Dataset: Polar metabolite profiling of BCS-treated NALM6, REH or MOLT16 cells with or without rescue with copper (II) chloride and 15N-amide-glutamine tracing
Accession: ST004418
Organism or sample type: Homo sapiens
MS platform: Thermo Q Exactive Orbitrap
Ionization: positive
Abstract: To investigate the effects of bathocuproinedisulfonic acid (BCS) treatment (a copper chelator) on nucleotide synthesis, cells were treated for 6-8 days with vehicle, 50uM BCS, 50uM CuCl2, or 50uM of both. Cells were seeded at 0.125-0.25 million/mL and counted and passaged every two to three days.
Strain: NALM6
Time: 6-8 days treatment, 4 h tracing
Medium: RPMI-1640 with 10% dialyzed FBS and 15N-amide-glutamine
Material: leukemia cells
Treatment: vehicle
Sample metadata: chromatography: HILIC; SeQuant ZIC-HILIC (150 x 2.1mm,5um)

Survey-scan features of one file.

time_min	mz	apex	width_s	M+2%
0.28	85.076	1.3e6	11	-
0.38	124.087	3.4e6	9	-
0.38	149.023	1.1e6	28	-
0.38	98.071	8.0e5	8	-
0.43	130.159	2.2e6	30	-
0.69	124.087	2.3e6	9	-
0.77	85.076	1.1e6	11	-
0.97	85.076	1.2e6	6	-
1.23	85.076	1.7e6	6	-
1.41	124.087	1.3e6	8	-
1.57	85.076	8.4e5	8	-
1.67	790.554	2.3e6	15	-
1.67	838.551	1.2e6	12	-
1.67	902.572	8.7e5	12	-
1.67	812.541	7.5e5	12	-
1.67	887.559	7.1e5	13	-
1.70	904.587	3.8e6	12	-
1.70	627.531	1.6e6	10	-
1.70	902.390	1.1e6	10	18
1.70	814.556	9.8e5	13	19
1.70	836.537	9.6e5	12	-
1.70	788.540	9.6e5	9	-
1.70	762.523	9.2e5	15	33
1.72	674.281	7.8e5	12	-
1.74	768.546	5.4e6	48	28
1.74	724.523	1.9e6	38	16
1.74	766.531	1.7e6	37	-
1.74	87.399	1.6e6	7	-
1.74	752.551	1.4e6	50	21
1.74	750.534	1.3e6	31	-
1.74	419.314	1.2e6	29	-
1.74	740.520	8.0e5	35	-
1.74	748.520	7.8e5	28	-
1.77	786.595	3.1e7	41	-
1.77	732.550	2.3e7	37	28
1.77	810.596	1.5e7	28	-
1.77	808.580	1.4e7	26	-
1.77	391.283	5.8e6	28	-
1.77	746.603	5.6e6	45	13
1.77	832.582	4.5e6	19	-
1.77	806.565	4.1e6	25	-
1.77	794.600	4.0e6	28	-
1.77	834.597	3.6e6	26	-
1.77	149.023	3.1e6	44	-
1.77	796.615	2.9e6	28	21
1.77	766.567	2.8e6	26	-
1.77	84.509	2.6e6	19	-
1.77	744.587	2.6e6	44	-
1.77	730.535	2.6e6	26	-
1.77	780.548	2.3e6	25	-
1.77	772.578	2.0e6	28	-
1.77	856.577	1.9e6	19	-
1.77	744.551	1.8e6	37	-
1.77	716.554	1.6e6	28	-
1.77	854.562	1.6e6	17	-
1.77	384.771	1.5e6	17	-
1.77	858.592	1.5e6	19	-
1.77	84.620	1.2e6	41	-
1.77	81.394	1.2e6	26	-
1.77	84.285	9.2e5	25	-
1.77	796.578	8.8e5	37	-
1.77	820.617	7.5e5	20	-
1.77	87.511	7.1e5	28	-
1.77	90.066	7.1e5	25	-
1.79	760.578	5.1e7	45	13
1.79	758.562	1.8e7	28	-
1.79	782.563	1.3e7	26	-
1.79	784.578	1.2e7	28	-
1.79	768.583	5.5e6	28	-
1.79	718.570	4.6e6	45	-
1.79	746.566	3.1e6	47	16
1.79	830.566	2.3e6	20	-
1.79	706.533	2.2e6	37	15
1.79	836.606	2.1e6	26	-
1.79	792.584	2.1e6	26	-
1.79	756.547	2.1e6	25	-
1.79	720.584	1.8e6	48	-
1.79	772.614	1.3e6	28	-
1.79	718.534	1.0e6	48	-
1.82	124.087	1.1e6	6	-
1.84	442.036	4.2e6	16	-
1.84	338.340	3.6e6	23	-
1.87	393.285	1.0e7	19	-
1.87	376.258	5.1e6	19	3
1.87	311.184	3.2e6	16	-
1.87	399.249	2.2e6	22	-
1.87	774.593	1.5e6	48	11
1.87	184.074	8.5e5	47	-
1.89	703.570	9.0e6	45	13
1.89	474.008	1.8e6	25	18
1.89	701.553	1.7e6	37	-
1.89	239.127	1.6e6	22	-
1.91	434.311	2.0e6	23	-
1.94	332.148	2.9e6	23	-
1.94	163.075	2.2e6	28	-
1.96	149.060	1.1e7	31	-
1.96	315.121	3.1e6	26	-
1.96	243.182	7.8e5	19	-
2.04	264.078	8.7e5	15	31
2.06	228.195	3.0e6	52	-
